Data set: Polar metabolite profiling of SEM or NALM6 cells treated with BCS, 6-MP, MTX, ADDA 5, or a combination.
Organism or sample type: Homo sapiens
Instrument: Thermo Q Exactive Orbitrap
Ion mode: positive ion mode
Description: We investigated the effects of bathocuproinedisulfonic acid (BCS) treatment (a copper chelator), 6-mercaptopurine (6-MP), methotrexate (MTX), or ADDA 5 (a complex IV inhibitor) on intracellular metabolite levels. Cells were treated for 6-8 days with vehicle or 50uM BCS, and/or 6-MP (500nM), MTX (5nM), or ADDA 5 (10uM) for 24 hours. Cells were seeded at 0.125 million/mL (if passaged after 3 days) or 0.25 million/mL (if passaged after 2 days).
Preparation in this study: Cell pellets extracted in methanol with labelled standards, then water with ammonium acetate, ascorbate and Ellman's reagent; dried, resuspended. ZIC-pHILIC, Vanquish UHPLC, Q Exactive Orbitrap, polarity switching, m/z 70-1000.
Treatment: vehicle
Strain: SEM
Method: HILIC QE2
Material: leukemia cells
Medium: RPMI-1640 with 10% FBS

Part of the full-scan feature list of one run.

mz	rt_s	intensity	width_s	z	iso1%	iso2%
333.092	772	5.9e5	14	1	13	-
407.042	772	5.9e5	17	1	14	-
480.098	772	4.4e5	18	1	18	-
485.053	772	2.8e5	18	1	22	-
463.071	772	2.5e5	18	1	22	-
321.045	772	2.2e5	24	-	-	-
343.027	773	1.3e5	23	-	-	-
334.076	776	5.2e5	15	1	10	-
536.006	776	1.4e5	29	-	-	-
406.058	779	3.0e5	54	1	12	-
511.092	779	1.2e5	26	-	-	-
116.071	781	3.5e5	21	-	-	-
133.097	782	4.9e5	21	-	-	-
253.103	784	3.1e5	50	1	11	-
162.961	784	1.4e5	30	-	-	-
339.055	788	1.6e5	14	-	-	-
523.998	793	1.2e6	18	1	11	4
545.965	793	5.2e5	20	1	26	-
586.993	793	2.7e5	18	1	24	-
563.977	793	1.9e5	17	1	19	-
405.009	793	1.5e5	14	-	-	-
482.114	794	2.3e5	18	1	22	-
407.019	794	1.9e5	17	-	-	-
153.018	794	1.8e5	15	-	-	-
621.317	794	1.6e5	24	-	-	-
358.076	794	1.5e5	18	-	-	-
278.134	794	1.4e5	26	-	-	-
345.045	796	1.2e6	15	1	15	3
380.082	796	6.8e5	15	1	14	-
317.050	796	2.6e5	17	1	13	-
327.034	796	2.5e5	17	-	-	-
386.071	796	2.3e5	15	1	19	-
171.029	796	2.1e5	18	-	-	-
341.047	796	1.6e5	17	-	-	-
401.011	798	4.4e5	17	1	16	-
347.071	802	1.3e6	14	1	13	3
369.053	802	3.7e5	14	1	13	-
161.128	804	2.0e5	21	-	-	-
144.102	804	1.3e5	21	-	-	-
520.105	807	3.3e5	23	1	25	-
366.066	810	9.3e5	18	1	13	3
188.176	810	4.5e5	125	-	-	-
331.029	810	2.5e5	20	1	17	-
393.003	810	1.4e5	17	-	-	-
371.021	811	6.7e5	17	1	14	-
301.055	822	1.4e5	17	-	-	-
234.982	825	1.4e5	15	-	-	-
246.181	836	3.8e5	23	1	14	-
474.085	836	2.0e5	55	1	22	-
155.127	837	9.4e5	6	-	-	-
286.055	837	5.9e5	12	1	11	-
347.071	837	5.8e5	14	1	13	-
464.007	837	2.2e5	17	1	12	-
388.022	837	2.2e5	17	-	-	-
441.134	837	1.8e5	12	-	-	-
385.072	837	1.8e5	14	-	-	-
360.032	839	1.1e6	14	1	16	7
366.040	839	8.5e5	15	1	11	-
276.071	839	7.8e5	12	1	13	-
194.045	839	7.1e5	12	1	11	-
212.055	839	5.7e5	12	1	11	-
258.060	839	4.1e5	12	1	10	-
203.103	839	3.6e5	52	1	11	-
687.109	839	1.9e5	11	1	25	-
240.050	839	1.8e5	11	-	-	-
101.071	842	9.6e5	108	1	5	-
147.113	843	8.5e5	9	1	6	-
403.047	847	1.5e5	18	-	-	-
130.086	848	9.9e5	22	1	6	-
154.124	848	1.4e5	22	-	-	-
199.091	851	1.6e5	22	-	-	-
177.109	853	1.7e5	19	-	-	-
507.055	859	1.4e5	22	1	20	-
70.065	874	2.2e5	9	-	-	-
371.021	874	1.8e5	18	-	-	-
366.066	876	2.0e5	21	1	17	-
161.096	877	1.5e5	487	-	-	-
176.116	879	7.5e5	26	-	-	-
175.127	879	3.4e5	18	-	-	-
175.113	880	4.2e5	20	-	-	-
184.130	880	3.5e5	24	-	-	-
185.120	880	1.4e5	14	-	-	-
175.109	880	1.4e5	24	-	-	-
238.114	880	1.3e5	23	-	-	-
185.135	882	1.4e5	20	-	-	-
158.092	883	1.1e6	26	-	-	-
130.097	883	6.9e5	18	1	8	-
122.096	883	4.4e5	15	-	-	-
175.111	883	3.5e5	29	-	-	-
116.071	883	2.4e5	29	-	-	-
179.090	883	1.6e5	24	-	-	-
185.118	883	1.4e5	17	-	-	-
197.101	885	9.4e5	23	-	-	-
184.124	885	8.2e5	26	-	-	-
219.083	885	4.8e5	23	1	7	-
207.109	885	3.9e5	23	-	-	-
70.065	885	2.8e5	20	-	-	-
167.104	886	3.1e5	26	-	-	-
138.105	886	2.5e5	24	-	-	-
229.091	886	1.8e5	21	-	-	-
128.953	889	4.6e5	48	-	-	-
521.064	896	3.9e5	20	1	18	-
159.076	902	1.5e5	42	-	-	-
430.000	950	2.6e5	22	1	20	8
456.938	951	4.5e5	22	1	17	9
434.956	951	2.6e5	20	1	16	11
277.199	954	2.1e5	522	-	-	-
339.263	956	1.5e5	152	-	-	-
276.195	959	9.9e5	527	-	-	-
74.096	961	1.2e6	574	-	-	-
207.098	961	1.3e5	34	-	-	-
89.071	961	1.3e5	125	-	-	-
128.953	970	8.0e5	80	-	-	-
206.113	978	2.1e5	33	1	10	-
236.124	982	4.1e5	33	1	9	-
798.997	985	1.5e5	28	-	-	-
172.133	990	1.2e5	484	-	-	-
128.953	996	9.6e5	26	-	-	-
128.953	1012	1.1e6	19	-	-	-
128.953	1023	1.1e6	8	-	-	-
177.087	1027	2.0e5	33	-	-	-
164.103	1035	3.7e5	73	1	6	-
163.071	1046	1.6e6	33	1	5	2
142.939	1051	1.8e5	214	-	-	-
128.953	1055	1.7e6	33	-	-	-
135.076	1074	2.4e5	31	-	-	-
374.903	1085	1.4e5	129	-	-	-
143.040	1088	1.6e5	238	-	-	-
296.925	1089	1.6e5	79	-	-	-
186.944	1093	4.3e5	60	1	13	13
144.927	1093	3.5e5	59	-	-	-
202.922	1093	1.3e5	39	-	-	-
164.921	1094	6.6e5	137	-	-	-
164.930	1094	1.6e5	102	-	-	-
226.936	1096	2.8e5	23	1	12	-
204.913	1096	2.7e5	31	-	-	-
292.908	1097	3.0e5	11	1	13	14
310.877	1097	2.8e5	9	-	-	-
270.884	1097	2.1e5	11	-	-	-
358.879	1097	2.1e5	11	-	-	-
376.848	1097	1.7e5	9	-	-	-
398.872	1097	1.5e5	9	-	-	-
464.843	1099	1.6e5	9	-	-	-
416.840	1099	1.4e5	8	-	-	-
130.957	1106	1.3e6	6	-	-	-
149.023	1106	1.2e6	293	-	-	-
327.007	1106	1.4e5	68	-	-	-
135.102	1108	8.8e5	370	-	-	-
129.139	1108	4.4e5	168	-	-	-
234.077	1108	2.2e5	13	-	-	-
163.133	1108	1.9e5	330	-	-	-
89.060	1108	1.7e5	19	-	-	-
186.912	1109	1.2e5	10	-	-	-
128.945	1111	9.7e5	25	-	-	-
689.773	1111	1.7e5	7	-	-	-
147.168	1111	1.6e5	29	-	-	-
128.993	1112	6.1e5	7	-	-	-
180.964	1112	1.8e5	24	-	-	-
140.971	1112	1.7e5	19	-	-	-
84.963	1114	4.1e5	10	-	-	-
297.921	1114	3.3e5	7	-	-	-
334.865	1114	3.2e5	28	-	-	-
163.112	1114	2.0e5	187	-	-	-
290.884	1114	1.7e5	12	-	-	-
112.112	1114	1.7e5	43	-	-	-
119.086	1115	4.7e5	349	-	-	-
793.763	1115	4.4e5	23	-	-	-
77.642	1115	2.1e5	19	-	-	-
949.267	1115	1.9e5	9	-	-	-
408.868	1115	1.5e5	10	-	-	-
440.829	1115	1.2e5	10	-	-	-
128.960	1116	1.7e6	30	-	-	-
950.737	1116	1.1e6	22	-	-	-
292.876	1116	8.9e5	30	-	-	-
332.868	1116	7.3e5	30	-	-	-
948.764	1116	6.7e5	25	-	-	-
638.795	1116	4.5e5	26	-	-	-
422.884	1116	3.9e5	23	-	-	-
660.777	1116	3.9e5	23	-	-	-
447.347	1116	3.6e5	19	-	-	-
504.804	1116	3.6e5	23	-	-	-
465.885	1116	3.0e5	26	-	-	-
73.196	1116	2.9e5	9	-	-	-
235.012	1116	2.0e5	30	-	-	-
250.948	1116	1.9e5	32	-	-	-
275.029	1116	1.9e5	13	-	-	-
88.022	1116	1.7e5	138	-	-	-
95.217	1116	1.4e5	28	-	-	-
727.819	1118	1.0e6	22	-	-	-
234.929	1118	7.6e5	16	-	-	-
509.849	1118	7.4e5	20	-	-	-
601.847	1118	6.2e5	25	-	-	-
398.840	1118	6.1e5	32	-	-	-
84.963	1118	5.7e5	9	-	-	-
655.831	1118	5.6e5	28	-	-	-
393.863	1118	4.6e5	12	-	-	-
624.329	1118	3.3e5	20	-	-	-
781.301	1118	3.2e5	22	-	-	-
792.293	1118	3.1e5	10	-	-	-
961.727	1118	2.7e5	25	-	-	-
168.938	1118	2.6e5	12	-	-	-
812.302	1118	2.4e5	9	-	-	-
801.812	1118	2.2e5	23	-	-	-
921.709	1118	2.2e5	22	-	-	-
466.886	1118	2.1e5	9	-	-	-
919.738	1118	2.0e5	10	-	-	-
317.915	1118	2.0e5	12	-	-	-
72.081	1118	1.8e5	16	-	-	-
79.646	1118	1.3e5	13	-	-	-
466.841	1119	1.7e6	20	-	-	-
696.818	1119	1.5e6	17	-	-	-
623.827	1119	1.2e6	25	-	-	-
791.791	1119	1.1e6	22	-	-	-
853.791	1119	1.1e6	12	-	-	-
625.786	1119	1.1e6	19	-	-	-
128.914	1119	1.1e6	15	-	-	-
128.991	1119	9.5e5	12	-	-	-
539.847	1119	8.7e5	25	-	-	-
157.083	1119	8.1e5	28	-	-	-
709.782	1119	6.3e5	20	-	-	-
340.898	1119	5.7e5	30	-	-	-
976.663	1119	5.3e5	22	-	-	-
128.937	1119	4.9e5	12	-	-	-
823.293	1119	4.7e5	16	-	-	-
699.794	1119	4.6e5	23	-	-	-
842.799	1119	4.5e5	13	-	-	-
438.832	1119	4.4e5	28	-	-	-
559.855	1119	4.0e5	29	-	-	-
213.146	1119	3.6e5	6	-	-	-
969.776	1119	3.4e5	25	-	-	-
907.275	1119	2.8e5	19	-	-	-
72.758	1119	2.5e5	25	-	-	-
302.904	1119	2.2e5	26	-	-	-
634.847	1119	2.2e5	25	-	-	-
822.743	1119	1.9e5	9	-	-	-
72.757	1119	1.6e5	23	-	-	-
448.849	1121	1.3e6	25	-	-	-
274.894	1121	1.1e6	30	-	-	-
833.783	1121	1.0e6	19	1	27	-
158.165	1121	8.8e5	88	-	-	-
413.859	1121	7.9e5	20	-	-	-
932.702	1121	7.5e5	25	-	-	-
340.860	1121	7.2e5	29	-	-	-
340.864	1121	6.0e5	30	-	-	-
907.776	1121	5.9e5	17	-	-	-
758.818	1121	4.9e5	20	-	-	-
837.719	1121	4.3e5	12	-	-	-
487.868	1121	4.0e5	30	-	-	-
404.886	1121	4.0e5	26	-	-	-
582.339	1121	3.3e5	20	-	-	-
532.832	1121	3.3e5	22	-	-	-
835.754	1121	3.3e5	32	-	-	-
739.310	1121	3.2e5	20	2	127	-
294.873	1121	3.2e5	30	-	-	-
697.319	1121	3.0e5	25	-	-	-
728.320	1121	3.0e5	20	-	-	-
918.267	1121	2.9e5	19	-	-	-
75.200	1121	2.9e5	26	-	-	-
315.905	1121	2.9e5	26	-	-	-
960.256	1121	2.6e5	16	-	-	-
659.274	1121	2.6e5	29	-	-	-
772.283	1121	2.3e5	13	-	-	-
70.315	1121	2.1e5	14	-	-	-
688.301	1121	1.8e5	9	-	-	-
340.714	1121	1.7e5	26	-	-	-
382.878	1122	1.3e6	26	-	-	-
612.836	1122	1.2e6	22	-	-	-
603.818	1122	1.2e6	22	-	-	-
694.845	1122	1.1e6	26	-	-	-
954.683	1122	9.4e5	22	-	-	-
886.763	1122	7.6e5	17	-	-	-
848.718	1122	7.5e5	19	-	-	-
813.774	1122	7.2e5	17	-	-	-
740.782	1122	6.7e5	20	-	-	-
937.775	1122	5.5e5	23	-	-	-
131.086	1122	5.4e5	733	-	-	-
531.831	1122	5.1e5	22	-	-	-
526.831	1122	4.6e5	26	-	-	-
356.912	1122	4.0e5	26	-	-	-
981.737	1122	3.9e5	14	-	-	-
946.791	1122	3.4e5	17	-	-	-
926.782	1122	2.9e5	17	-	-	-
668.293	1122	2.6e5	10	-	-	-
500.329	1122	2.6e5	19	-	-	-
400.836	1122	2.4e5	25	-	-	-
845.775	1122	2.3e5	20	-	-	-
929.258	1122	2.1e5	16	2	155	-
462.877	1122	2.0e5	25	-	-	-
82.089	1122	1.8e5	6	-	-	-
84.970	1122	1.7e5	13	-	-	-
91.420	1122	1.5e5	12	-	-	-
499.827	1124	1.6e6	25	-	-	-
605.791	1124	1.6e6	17	-	-	-
561.827	1124	1.6e6	20	-	-	-
780.800	1124	1.3e6	14	-	-	-
634.818	1124	1.2e6	22	-	-	-
707.809	1124	1.1e6	22	1	18	-
550.838	1124	1.1e6	19	-	-	-
875.774	1124	1.0e6	16	-	-	-
667.791	1124	1.0e6	7	-	-	-
711.754	1124	9.5e5	22	-	-	-
769.809	1124	9.5e5	20	1	23	-
435.854	1124	9.2e5	22	-	-	-
866.758	1124	8.0e5	22	-	-	-
939.747	1124	7.4e5	13	-	-	-
778.827	1124	6.6e5	28	-	-	-
855.763	1124	6.5e5	23	-	-	-
959.755	1124	6.4e5	16	-	-	-
413.265	1124	5.3e5	28	-	-	-
817.718	1124	3.9e5	28	-	-	-
358.918	1124	3.9e5	30	-	-	-
708.311	1124	3.8e5	22	2	52	-
73.196	1124	3.6e5	12	-	-	-
689.772	1124	3.6e5	23	-	-	-
316.187	1124	3.2e5	26	-	-	-
762.763	1124	3.2e5	23	-	-	-
593.329	1124	3.0e5	26	-	-	-
889.744	1124	2.9e5	19	-	-	-
656.830	1124	2.8e5	29	-	-	-
520.339	1124	2.5e5	12	-	-	-
544.797	1124	2.3e5	29	-	-	-
193.131	1124	2.2e5	28	-	-	-
581.837	1125	1.4e6	25	-	-	-
594.802	1125	1.2e6	22	-	-	-
718.800	1125	1.2e6	22	-	-	-
870.700	1125	8.9e5	22	-	-	-
678.767	1125	8.9e5	19	-	-	-
729.791	1125	8.4e5	22	-	-	-
771.781	1125	8.3e5	22	-	-	-
917.765	1125	7.6e5	22	-	-	-
910.722	1125	7.0e5	14	-	-	-
897.755	1125	6.5e5	22	-	-	-
477.845	1125	6.3e5	17	-	-	-
674.836	1125	5.9e5	22	-	-	-
497.855	1125	5.6e5	23	-	-	-
908.745	1125	4.3e5	14	-	-	-
979.763	1125	4.3e5	20	-	-	-
815.746	1125	3.9e5	16	-	-	-
862.809	1125	3.8e5	13	-	-	-
877.745	1125	3.7e5	23	-	-	-
750.301	1125	3.6e5	20	-	-	-
804.726	1125	3.5e5	25	-	-	-
519.822	1125	3.3e5	10	-	-	-
666.320	1125	3.1e5	19	-	-	-
655.329	1125	3.0e5	29	-	-	-
677.310	1125	3.0e5	23	-	-	-
540.349	1125	2.8e5	14	-	-	-
613.338	1125	2.8e5	12	-	-	-
315.936	1125	2.5e5	28	-	-	-
77.643	1125	2.3e5	19	-	-	-
80.085	1125	1.8e5	14	-	-	-
86.974	1125	1.6e5	20	-	-	-
212.936	1127	1.6e6	32	-	-	-
864.782	1127	1.2e6	22	-	-	-
685.827	1127	1.1e6	17	-	-	-
128.961	1127	1.0e6	29	-	-	-
610.863	1127	9.3e5	20	-	-	-
128.944	1127	9.1e5	7	-	-	-
583.810	1127	8.9e5	25	-	-	-
128.964	1127	7.6e5	6	-	-	-
528.854	1127	6.4e5	13	-	-	-
802.781	1127	6.1e5	20	-	-	-
970.744	1127	6.0e5	19	-	-	-
398.884	1127	6.0e5	28	-	-	-
403.885	1127	5.9e5	26	-	-	-
572.805	1127	5.6e5	20	-	-	-
169.980	1127	5.2e5	20	-	-	-
316.920	1127	5.0e5	29	-	-	-
783.775	1127	4.4e5	22	-	-	-
274.890	1127	4.3e5	22	-	-	-
426.868	1127	4.0e5	28	-	-	-
633.849	1127	3.3e5	29	-	-	-
488.869	1127	2.9e5	28	-	-	-
624.830	1127	2.8e5	13	-	-	-
679.270	1127	2.7e5	16	-	-	-
770.311	1127	2.7e5	26	-	-	-
340.854	1127	2.5e5	23	-	-	-
740.813	1127	2.4e5	14	-	-	-
274.881	1127	2.3e5	19	-	-	-
464.857	1127	2.2e5	22	-	-	-
79.647	1127	1.8e5	14	-	-	-
844.773	1128	1.5e6	23	-	-	-
656.800	1128	1.3e6	17	-	-	-
643.837	1128	9.3e5	20	-	-	-
687.800	1128	9.2e5	20	-	-	-
645.810	1128	9.1e5	23	-	-	-
593.805	1128	8.5e5	22	-	-	-
811.800	1128	7.9e5	25	-	-	-
84.963	1128	6.5e5	12	-	-	-
731.752	1128	5.8e5	22	-	-	-
625.800	1128	5.6e5	10	-	-	-
274.935	1128	4.8e5	35	-	-	-
784.734	1128	4.5e5	22	-	-	-
700.766	1128	4.1e5	19	-	-	-
719.301	1128	3.6e5	10	-	-	-
761.793	1128	3.6e5	23	-	-	-
562.329	1128	3.2e5	17	-	-	-
972.719	1128	2.8e5	28	-	-	-
226.904	1128	2.7e5	38	-	-	-
510.850	1128	2.7e5	23	-	-	-
